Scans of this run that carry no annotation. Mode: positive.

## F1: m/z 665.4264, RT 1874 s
strong (>30%): 609.348 647.437
medium (5-30%): 591.401
weak (<5%): 443.261 499.323 553.326

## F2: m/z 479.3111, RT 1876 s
strong (>30%): 367.105 367.187 423.168 479.311
medium (5-30%): 423.249
weak (<5%): 230.101 347.241 427.982 461.919 473.689

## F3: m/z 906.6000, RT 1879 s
strong (>30%): 646.582 888.637 889.602 906.595
medium (5-30%): 282.950 645.528 721.595 846.744 847.575 871.661

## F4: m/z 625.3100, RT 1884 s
strong (>30%): 267.202 339.290 569.441 608.312
medium (5-30%): 268.257 269.256 324.020 341.292 568.369 607.614

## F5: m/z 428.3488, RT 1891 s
strong (>30%): 288.276 299.143 355.218 410.425 411.318
medium (5-30%): 243.099 311.310 318.842 340.994 353.373

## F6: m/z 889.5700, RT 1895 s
strong (>30%): 283.034 629.628 871.605
medium (5-30%): 284.077 505.191 605.012 607.664 627.540 628.652 872.551

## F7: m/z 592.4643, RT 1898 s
strong (>30%): 592.461
medium (5-30%): 184.058 298.257 321.166 533.397 536.349 574.486 575.428
weak (<5%): 265.177 486.346

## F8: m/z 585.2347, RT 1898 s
strong (>30%): 529.349 568.122
medium (5-30%): 211.130 340.015 473.279
weak (<5%): 341.394 528.632 566.592

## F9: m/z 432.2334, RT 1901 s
strong (>30%): 312.288 320.817 376.218 414.287 415.211
medium (5-30%): 311.269 313.266 322.887 375.297 413.254

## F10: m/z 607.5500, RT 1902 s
strong (>30%): 551.356
medium (5-30%): 265.219 266.216 267.227 268.221 495.369
weak (<5%): 322.252 533.537 552.334 589.423

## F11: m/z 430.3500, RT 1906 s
strong (>30%): 311.274
medium (5-30%): 300.252 301.152 320.895 356.265 357.186 412.279 413.301
weak (<5%): 318.820 342.017

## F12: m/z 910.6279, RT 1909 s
strong (>30%): 650.524
medium (5-30%): 282.934 628.532 649.537
weak (<5%): 283.935 668.537 892.642

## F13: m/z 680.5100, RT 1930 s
strong (>30%): 184.015 185.009
medium (5-30%): 186.007 624.400
weak (<5%): 500.491 662.504

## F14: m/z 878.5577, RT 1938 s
strong (>30%): 184.002 860.628
medium (5-30%): 536.519 550.380 568.312
weak (<5%): 554.561 578.513 579.550 604.580 861.587

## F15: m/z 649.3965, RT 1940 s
strong (>30%): 425.148 481.210 537.272
medium (5-30%): 184.072 369.082 593.329
weak (<5%): 164.085 242.233 385.766 387.168

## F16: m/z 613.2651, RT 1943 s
strong (>30%): 239.176 596.138
medium (5-30%): 327.274 339.960 557.371
weak (<5%): 594.605 596.867

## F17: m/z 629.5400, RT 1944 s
strong (>30%): 341.272 342.267 629.548
medium (5-30%): 267.185 271.165 289.185 343.266 345.244
weak (<5%): 555.483 611.512

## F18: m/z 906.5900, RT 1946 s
strong (>30%): 646.609 888.704
medium (5-30%): 183.986 650.475 721.652 817.633 819.679 850.634 870.703 889.659

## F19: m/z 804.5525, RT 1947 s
strong (>30%): 605.540
medium (5-30%): 183.971 619.554
weak (<5%): 606.252 786.565

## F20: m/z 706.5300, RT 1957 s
strong (>30%): 183.995
medium (5-30%): 184.979 186.017 339.971 349.314 538.145 566.183 580.191 594.214 608.226

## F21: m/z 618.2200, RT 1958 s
strong (>30%): 341.278 562.411 599.551 600.491 601.321
medium (5-30%): 279.221 280.116 333.277 342.350 561.475

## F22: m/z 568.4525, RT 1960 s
strong (>30%): 298.293 512.279
medium (5-30%): 297.149 550.432
weak (<5%): 299.306 316.307 511.315 551.501

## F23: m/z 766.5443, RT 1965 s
strong (>30%): 184.008 625.531
medium (5-30%): 403.254 706.520 748.527 749.518
weak (<5%): 364.207 406.260 668.597 679.525

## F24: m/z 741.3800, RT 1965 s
strong (>30%): 155.009 184.072
medium (5-30%): 95.085 185.076 211.035
weak (<5%): 98.983 109.100 121.101 135.115 265.247

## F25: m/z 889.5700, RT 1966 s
strong (>30%): 184.072 283.017
medium (5-30%): 284.019 285.022 292.969 505.232 522.863 607.547 728.998 840.142

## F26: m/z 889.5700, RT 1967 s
strong (>30%): 629.539 871.643
medium (5-30%): 282.889 284.069 285.109 505.315 607.664 627.560 628.603 872.613

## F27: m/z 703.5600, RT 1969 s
strong (>30%): 184.001
medium (5-30%): 185.006 185.992 685.563

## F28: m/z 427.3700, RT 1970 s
strong (>30%): 185.057 269.137 315.197
medium (5-30%): 203.056 287.143 297.130
weak (<5%): 128.983 371.185 409.300

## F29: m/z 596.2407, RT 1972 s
strong (>30%): 239.172 339.965
medium (5-30%): 227.129 311.298 312.234 539.314 540.434 577.651 578.473 579.495

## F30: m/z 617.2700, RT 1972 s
strong (>30%): 600.122
medium (5-30%): 239.188 240.163 241.202 341.339 342.058
weak (<5%): 343.077 344.009 561.384 598.529

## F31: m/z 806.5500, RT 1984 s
strong (>30%): 184.018
medium (5-30%): 185.008 186.011 606.558 607.582 621.538 788.613
weak (<5%): 480.430 605.537 665.587

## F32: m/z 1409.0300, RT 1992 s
strong (>30%): 704.544 705.563
medium (5-30%): 718.564 719.664 887.724 888.665 1350.038
weak (<5%): 679.565 706.375 731.601

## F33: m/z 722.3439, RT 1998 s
strong (>30%): 347.311 365.297
medium (5-30%): 184.014 329.318 364.212 383.311 662.489 666.447 704.481 705.461

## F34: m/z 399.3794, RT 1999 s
strong (>30%): 299.123 343.093 381.305
medium (5-30%): 97.098 125.114 199.064 255.201 307.319 325.307 353.314

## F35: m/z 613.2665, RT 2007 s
strong (>30%): 239.160 596.164
medium (5-30%): 339.979

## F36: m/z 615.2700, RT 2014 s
strong (>30%): 598.257
medium (5-30%): 239.181 240.139 241.184 340.045 342.104 597.621 606.924
weak (<5%): 327.314 559.555

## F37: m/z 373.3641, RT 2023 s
strong (>30%): 93.058 355.336
medium (5-30%): 317.191 357.089
weak (<5%): 85.087 155.153 284.293 303.356 327.233 356.417

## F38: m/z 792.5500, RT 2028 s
strong (>30%): 607.593
medium (5-30%): 184.027 605.578 606.604 774.547
weak (<5%): 651.550

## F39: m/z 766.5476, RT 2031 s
strong (>30%): 184.002 625.537 748.543
medium (5-30%): 364.295 375.284 403.269 668.562 679.550 706.571 749.528

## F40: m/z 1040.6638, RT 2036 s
strong (>30%): 1022.684
medium (5-30%): 536.534 860.779 878.646 1023.625
weak (<5%): 554.482 698.510

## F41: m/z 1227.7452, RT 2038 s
strong (>30%): 844.753 1006.642 1024.728 1209.877
medium (5-30%): 520.452 753.530 862.564 900.535 986.570 1042.679

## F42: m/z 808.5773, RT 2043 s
strong (>30%): 183.991 790.559
medium (5-30%): 184.951 482.353 537.324 621.437 649.434 650.441 666.468 667.531

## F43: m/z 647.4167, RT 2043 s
strong (>30%): 535.293 591.355 647.417
medium (5-30%): 479.231

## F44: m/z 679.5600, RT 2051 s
strong (>30%): 184.051 623.411 661.483
medium (5-30%): 185.041 186.049 567.353 595.410 605.411 607.414
weak (<5%): 662.482

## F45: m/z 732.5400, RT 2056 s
strong (>30%): 184.025
medium (5-30%): 185.005 186.024

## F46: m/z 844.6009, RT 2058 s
strong (>30%): 659.602
medium (5-30%): 264.230 502.519 520.529
weak (<5%): 504.557 660.355

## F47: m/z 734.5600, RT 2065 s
strong (>30%): 184.008
medium (5-30%): 184.945 480.354 593.507 716.550
weak (<5%): 186.016 496.331 549.509 691.434

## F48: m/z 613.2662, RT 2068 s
strong (>30%): 239.181 596.191
medium (5-30%): 339.979
weak (<5%): 327.262 557.293 594.417

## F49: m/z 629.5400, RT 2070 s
strong (>30%): 341.284 342.282
medium (5-30%): 267.213 271.212 289.213 343.278 345.257
weak (<5%): 555.513 573.449 611.553

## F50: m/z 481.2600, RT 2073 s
strong (>30%): 445.280 481.257
medium (5-30%): 409.304
weak (<5%): 368.191 369.194

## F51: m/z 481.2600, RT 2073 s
strong (>30%): 445.289
medium (5-30%): 424.293 425.265 463.335
weak (<5%): 340.268 368.246 369.182 446.314 464.315

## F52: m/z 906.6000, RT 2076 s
strong (>30%): 646.595 888.730
medium (5-30%): 283.040 554.125 645.704 717.748 721.599 821.576 860.667 889.611

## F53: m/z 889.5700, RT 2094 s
strong (>30%): 629.542
medium (5-30%): 282.941 505.221 607.687 627.671 628.565 753.627 758.646 802.581 871.566

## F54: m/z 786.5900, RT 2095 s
strong (>30%): 184.022 601.535
medium (5-30%): 185.039 482.342 522.450 645.550 727.528 768.583 786.591
weak (<5%): 769.596

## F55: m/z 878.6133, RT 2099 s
strong (>30%): 819.542 860.646
medium (5-30%): 536.565 577.538 578.594 579.597 605.549 695.585 861.729
weak (<5%): 554.698

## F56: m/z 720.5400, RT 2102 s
strong (>30%): 184.011
medium (5-30%): 184.994 186.017 362.193 702.547
weak (<5%): 359.221 596.492

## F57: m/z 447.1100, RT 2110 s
strong (>30%): 149.044 343.013 361.023 409.304 410.306
medium (5-30%): 151.040 167.054 326.982 359.026 360.026

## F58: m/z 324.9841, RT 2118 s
strong (>30%): 269.139 307.305
medium (5-30%): 213.157 251.212 255.260 265.251 279.243 281.150 283.285 306.330

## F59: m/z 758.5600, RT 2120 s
strong (>30%): 184.003
medium (5-30%): 184.997 185.993
weak (<5%): 617.511

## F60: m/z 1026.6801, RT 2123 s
strong (>30%): 1008.693
medium (5-30%): 520.533 521.530 522.588 864.729
weak (<5%): 539.470 540.650 684.596 846.726 1009.542

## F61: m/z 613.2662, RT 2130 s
strong (>30%): 239.167 596.169
medium (5-30%): 327.269 339.958 557.382
weak (<5%): 501.284 596.928

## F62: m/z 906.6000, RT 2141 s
strong (>30%): 605.621 646.493 821.652 888.740
medium (5-30%): 283.081 685.791 710.594 728.674 846.624 847.471

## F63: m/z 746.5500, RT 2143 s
strong (>30%): 184.008
medium (5-30%): 185.002 186.002 359.226 386.240 388.247 605.559 728.544
weak (<5%): 362.209 408.249

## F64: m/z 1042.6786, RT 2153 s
strong (>30%): 556.545 880.660
medium (5-30%): 538.516 718.698 1024.713
weak (<5%): 557.437

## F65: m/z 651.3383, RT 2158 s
strong (>30%): 295.237 321.996 595.379 634.254
medium (5-30%): 277.249
weak (<5%): 184.035 341.364 539.373 594.529 632.785

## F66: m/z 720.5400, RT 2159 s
strong (>30%): 183.986 336.187
medium (5-30%): 184.986 185.990 362.207 364.235 385.239 702.505
weak (<5%): 238.185

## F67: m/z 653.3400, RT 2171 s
strong (>30%): 295.280 636.233
medium (5-30%): 296.359 297.262 321.968 323.038 324.066 341.364 597.229 634.827

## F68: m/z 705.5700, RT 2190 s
strong (>30%): 184.004
medium (5-30%): 185.015 186.012 687.610

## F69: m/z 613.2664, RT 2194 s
strong (>30%): 239.180 557.372 596.147
medium (5-30%): 327.311 339.954 501.310
weak (<5%): 596.860

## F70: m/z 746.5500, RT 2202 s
strong (>30%): 184.022 362.236
medium (5-30%): 185.030 186.005 385.280 388.236 605.563 728.497
weak (<5%): 359.246 386.231

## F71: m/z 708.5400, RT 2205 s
strong (>30%): 184.013 184.996
medium (5-30%): 186.011 350.239 652.453
weak (<5%): 359.242

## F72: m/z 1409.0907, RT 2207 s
strong (>30%): 703.608 706.570 889.644
medium (5-30%): 704.606 705.643 720.593 888.766
weak (<5%): 717.669 887.674 890.547

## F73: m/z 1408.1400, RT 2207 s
strong (>30%): 703.618 704.595 705.581 887.671 888.665
medium (5-30%): 718.700 886.700
weak (<5%): 686.656 717.638 719.618

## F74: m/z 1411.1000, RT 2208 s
strong (>30%): 703.581 704.593 705.584 706.545 707.549 708.562 889.675 890.625 891.612
medium (5-30%): 721.598

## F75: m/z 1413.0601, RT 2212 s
strong (>30%): 706.569 707.555
medium (5-30%): 708.496 720.595 721.590 890.669 891.651 1354.151
weak (<5%): 889.680 892.623

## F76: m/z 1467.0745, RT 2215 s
strong (>30%): 703.698 761.664 764.617 947.625
medium (5-30%): 706.547 707.691 733.617 734.643 760.745 763.778

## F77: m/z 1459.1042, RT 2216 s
strong (>30%): 703.585 756.562 939.623
medium (5-30%): 770.547
weak (<5%): 717.702

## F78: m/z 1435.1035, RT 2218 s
strong (>30%): 703.592 732.557 915.629
medium (5-30%): 746.571
weak (<5%): 685.595 704.613 717.613 731.585 914.694

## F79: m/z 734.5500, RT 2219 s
strong (>30%): 184.017
medium (5-30%): 185.006 186.012 376.238
weak (<5%): 339.967 359.265

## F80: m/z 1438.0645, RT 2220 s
strong (>30%): 706.583 732.585
medium (5-30%): 705.851 720.590 733.557 746.601 889.690 915.653 917.658 1379.087

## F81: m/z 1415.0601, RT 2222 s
strong (>30%): 706.544 707.571 708.553 709.565
medium (5-30%): 721.554 722.567 723.580 890.727 891.758 1356.114

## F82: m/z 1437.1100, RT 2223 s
strong (>30%): 703.620 704.618 705.628 732.605 733.612 734.614 915.670 916.670 917.665
medium (5-30%): 706.575

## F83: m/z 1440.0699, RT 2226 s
strong (>30%): 706.558 707.578 708.585 732.592 733.606 734.601
medium (5-30%): 721.579 747.590 748.615 1381.179

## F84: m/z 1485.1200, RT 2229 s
strong (>30%): 703.601 782.605 965.679
medium (5-30%): 704.628 781.625 796.727 964.655
weak (<5%): 779.727 780.736 886.695

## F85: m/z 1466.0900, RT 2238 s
strong (>30%): 732.569 733.580 734.577
medium (5-30%): 746.579 747.601 748.609 1407.068
weak (<5%): 760.615 916.627 917.634

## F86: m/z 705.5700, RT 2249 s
strong (>30%): 184.030
medium (5-30%): 185.100 186.088 687.634

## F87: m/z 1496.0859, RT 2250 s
strong (>30%): 732.572 764.569
medium (5-30%): 746.567 778.573 790.639 915.657 1437.113
weak (<5%): 706.574 733.299 947.723

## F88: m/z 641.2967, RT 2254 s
strong (>30%): 267.218 624.220
medium (5-30%): 339.971 584.331 585.335
weak (<5%): 249.226 622.987

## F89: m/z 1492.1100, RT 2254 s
strong (>30%): 732.587 733.597 734.590 758.589 759.610 760.597
medium (5-30%): 746.680 747.601 773.588 1433.185

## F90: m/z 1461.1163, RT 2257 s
strong (>30%): 703.574 758.567 941.611
medium (5-30%): 729.558 732.646 772.580 915.667
weak (<5%): 717.592 728.623 755.574

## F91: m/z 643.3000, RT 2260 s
strong (>30%): 626.299
medium (5-30%): 268.317 269.319 339.962 342.067 625.525
weak (<5%): 341.206

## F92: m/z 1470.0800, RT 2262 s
strong (>30%): 706.562 764.568
medium (5-30%): 720.597 735.632 778.657 889.680 1411.082
weak (<5%): 767.623 947.668 949.644

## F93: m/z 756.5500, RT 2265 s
strong (>30%): 184.031 696.532 697.522
medium (5-30%): 572.528 573.523
weak (<5%): 184.832 571.742 695.537

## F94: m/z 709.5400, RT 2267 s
strong (>30%): 184.072 185.075
medium (5-30%): 186.076
weak (<5%): 187.080

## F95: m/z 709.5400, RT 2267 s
strong (>30%): 184.000 185.000 186.007
medium (5-30%): 187.016
weak (<5%): 625.402

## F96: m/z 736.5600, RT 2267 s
strong (>30%): 184.072 185.075 186.076
medium (5-30%): 187.080

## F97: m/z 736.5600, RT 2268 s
strong (>30%): 184.003 185.001 186.004
medium (5-30%): 187.001 595.527
weak (<5%): 188.051 718.560

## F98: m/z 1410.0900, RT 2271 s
strong (>30%): 678.533 703.575 704.610 706.567 707.562 732.606 889.625 890.630
medium (5-30%): 692.668 746.615

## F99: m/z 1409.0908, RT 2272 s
strong (>30%): 703.605 706.592 889.628
medium (5-30%): 720.663
weak (<5%): 704.590 705.693 717.760 732.662 733.596 890.423

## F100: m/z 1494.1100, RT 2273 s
strong (>30%): 732.660 733.578 734.579 735.660 759.596 760.608 761.599 762.628
medium (5-30%): 736.554 758.586

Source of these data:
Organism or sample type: Homo sapiens
Mass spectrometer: LTQ Orbitrap Velos
Preparation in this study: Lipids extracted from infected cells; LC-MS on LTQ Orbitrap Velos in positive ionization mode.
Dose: MOI 5
Time: 48 h post-infection
Strain: 2B4
Treatment: icSARS-CoV delta ORF6 mutant infection
Material: cells
Method: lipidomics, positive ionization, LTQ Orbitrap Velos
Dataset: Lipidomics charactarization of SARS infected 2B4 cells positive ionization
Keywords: proteomics
MassIVE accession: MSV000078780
